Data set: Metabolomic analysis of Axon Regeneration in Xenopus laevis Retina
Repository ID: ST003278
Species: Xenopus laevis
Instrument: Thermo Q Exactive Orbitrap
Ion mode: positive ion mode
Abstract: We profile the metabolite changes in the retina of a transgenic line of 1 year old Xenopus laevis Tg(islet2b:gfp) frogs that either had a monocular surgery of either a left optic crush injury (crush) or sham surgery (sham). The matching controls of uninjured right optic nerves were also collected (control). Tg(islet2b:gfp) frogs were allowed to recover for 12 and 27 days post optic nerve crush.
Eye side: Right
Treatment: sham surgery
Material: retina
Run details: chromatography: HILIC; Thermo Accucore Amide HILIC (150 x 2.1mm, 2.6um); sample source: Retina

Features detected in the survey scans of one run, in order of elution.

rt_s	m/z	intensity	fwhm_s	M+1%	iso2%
32	336.2737	1.0e6	6	-	-
32	97.0764	9.8e5	6	-	-
32	564.3581	9.3e5	6	-	-
32	173.0783	9.2e5	6	-	-
32	550.3494	9.0e5	6	-	-
32	669.4173	8.5e5	7	-	-
32	71.0821	8.4e5	5	-	-
32	434.2659	8.3e5	6	-	-
32	560.4150	8.3e5	6	-	-
32	416.2846	8.2e5	6	-	-
32	183.1620	8.1e5	7	-	-
32	439.2215	8.1e5	6	-	-
32	752.5148	7.9e5	5	43	-
32	296.2427	7.9e5	5	-	-
32	81.9884	7.6e5	6	-	-
32	462.2975	7.6e5	7	-	-
32	428.3364	7.3e5	7	-	-
32	114.0664	6.6e5	5	-	-
32	405.0527	6.5e5	9	-	-
32	90.0918	6.1e5	7	-	-
32	460.3106	6.0e5	6	-	-
32	299.3060	5.9e5	6	-	-
32	525.2874	5.5e5	5	-	-
32	106.0866	5.3e5	6	-	-
32	268.2112	5.1e5	5	-	-
32	391.1927	4.7e5	7	-	-
32	830.5013	4.7e5	7	-	-
32	115.1231	4.3e5	5	-	-
32	570.4568	4.0e5	7	-	-
32	354.2842	3.9e5	8	-	-
32	608.3844	3.3e5	6	-	-
34	91.8627	3.1e5	7	-	-
34	87.7159	2.2e5	6	-	-
34	87.7143	1.8e5	7	-	-
39	352.1813	8.5e5	4	-	-
39	279.0924	8.3e5	4	-	-
39	324.1501	2.6e5	4	-	-
39	284.2058	2.0e5	5	-	-
39	240.1798	1.2e5	7	-	-
39	141.1383	1.2e5	4	-	-
42	393.2846	4.7e5	3	-	-
42	479.3575	2.1e5	3	-	-
42	457.2759	1.9e5	3	-	-
42	87.7163	1.2e5	9	-	-
45	105.1105	1.2e6	3	-	-
45	83.0608	1.1e6	3	-	-
45	88.1124	9.8e5	3	-	-
45	113.1074	9.2e5	3	-	-
45	279.0924	8.7e5	6	23	-
45	79.9902	8.5e5	3	-	-
45	300.3251	7.6e5	3	-	-
45	282.3147	7.3e5	3	-	-
45	305.3022	7.0e5	3	-	-
45	360.3613	5.5e5	6	-	-
45	318.2912	4.5e5	4	-	-
45	167.1539	3.8e5	4	-	-
45	261.1301	3.7e5	6	-	-
45	217.1040	3.6e5	3	-	-
45	273.1663	3.5e5	3	-	-
45	118.1226	3.1e5	3	-	-
45	87.1002	3.1e5	3	-	-
45	597.3380	2.7e5	7	-	-
45	132.1017	2.7e5	8	-	-
45	324.1502	2.6e5	3	-	-
45	409.1822	2.6e5	7	-	-
45	155.1441	2.5e5	5	-	-
45	365.1560	2.5e5	6	-	-
45	144.9818	2.4e5	6	-	-
45	631.2991	2.3e5	7	-	-
45	321.1300	2.2e5	9	-	-
45	587.2727	2.2e5	3	-	-
45	326.3771	2.0e5	3	-	-
45	509.2860	2.0e5	8	-	-
45	116.1070	1.9e5	6	-	-
45	87.0920	1.8e5	12	-	-
45	543.2468	1.8e5	9	-	-
45	160.1328	1.7e5	9	-	-
45	675.3252	1.7e5	9	-	-
45	342.3356	1.6e5	9	-	-
45	331.2080	1.5e5	6	-	-
45	719.3507	1.5e5	6	-	-
45	150.1274	1.3e5	10	-	-
45	270.2783	1.3e5	12	-	-
45	188.1640	1.1e5	8	-	-
46	300.2007	5.3e5	6	-	-
46	654.3958	4.5e5	6	-	-
46	256.1747	3.7e5	4	-	-
46	537.3380	3.2e5	7	-	-
46	87.7143	3.1e5	6	-	-
46	125.1072	3.0e5	6	-	-
46	567.3468	2.9e5	4	-	-
46	498.3983	2.8e5	5	-	-
46	564.3571	2.3e5	6	-	-
46	118.0862	2.2e5	6	-	-
46	708.4871	2.0e5	6	-	-
46	533.3859	2.0e5	6	-	-
46	354.1475	1.8e5	6	-	-
46	91.8628	1.8e5	7	-	-
46	444.3303	1.7e5	6	-	-
46	277.1132	1.7e5	6	-	-
